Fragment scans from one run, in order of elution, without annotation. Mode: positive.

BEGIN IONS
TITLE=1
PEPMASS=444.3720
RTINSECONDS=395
99.0440 16
109.1005 8
133.1003 9
147.1157 9
245.2254 18
263.2367 15
307.2630 100
308.2657 27
325.2722 21
444.3683 62
END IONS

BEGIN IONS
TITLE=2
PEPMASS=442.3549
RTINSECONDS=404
95.0837 7
109.0988 9
169.1584 13
251.2306 7
261.2182 10
307.2651 17
323.2582 100
324.2613 23
415.1960 8
442.3491 33
END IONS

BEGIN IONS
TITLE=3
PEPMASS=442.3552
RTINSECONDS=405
121.1018 6
141.1260 8
155.1058 6
169.1591 9
183.1386 7
261.2197 8
262.2243 6
323.2573 100
324.2610 29
442.3522 25
END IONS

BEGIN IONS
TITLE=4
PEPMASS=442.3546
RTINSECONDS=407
99.0422 6
141.1291 9
153.1249 9
183.1370 7
261.2190 6
307.2632 5
323.2561 100
324.2573 17
325.2701 5
442.3501 23
END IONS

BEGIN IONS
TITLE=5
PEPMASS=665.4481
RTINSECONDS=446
665.4436 100
END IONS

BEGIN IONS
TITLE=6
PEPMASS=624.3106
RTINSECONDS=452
621.4171 8
622.4231 8
624.3066 100
END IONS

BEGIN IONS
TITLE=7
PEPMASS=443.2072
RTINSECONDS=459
142.9382 16
160.9730 3
193.0634 3
195.0585 5
339.2494 4
363.2496 14
437.1870 3
443.2046 100
END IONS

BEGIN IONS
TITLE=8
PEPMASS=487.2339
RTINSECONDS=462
142.9363 19
365.1438 12
367.2812 6
383.1569 16
401.1645 22
402.1674 6
419.1754 33
420.1758 12
437.1843 17
487.2302 100
END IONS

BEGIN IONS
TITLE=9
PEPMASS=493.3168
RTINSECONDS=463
365.1462 6
383.1551 12
385.1530 9
401.1709 12
419.1795 38
420.1747 5
437.1894 10
438.1913 6
493.3136 100
END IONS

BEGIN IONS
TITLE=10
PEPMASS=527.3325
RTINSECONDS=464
166.0937 6
419.1794 6
449.2697 6
487.2278 12
527.3303 100
END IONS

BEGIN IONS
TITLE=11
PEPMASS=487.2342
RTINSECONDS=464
365.1446 37
367.2803 8
383.1560 32
401.1677 29
402.1670 7
419.1783 44
420.1815 13
437.1829 27
484.3003 11
487.2307 100
END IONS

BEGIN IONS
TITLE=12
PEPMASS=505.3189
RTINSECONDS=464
144.0763 7
435.1429 7
437.1456 5
442.1585 10
502.8029 9
503.3569 19
505.3148 100
END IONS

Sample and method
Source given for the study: Homo sapiens
Instrument: maXis
Health: no asthma
Material: child mattress dust
Title: Mattress Dust
Tags: asthma
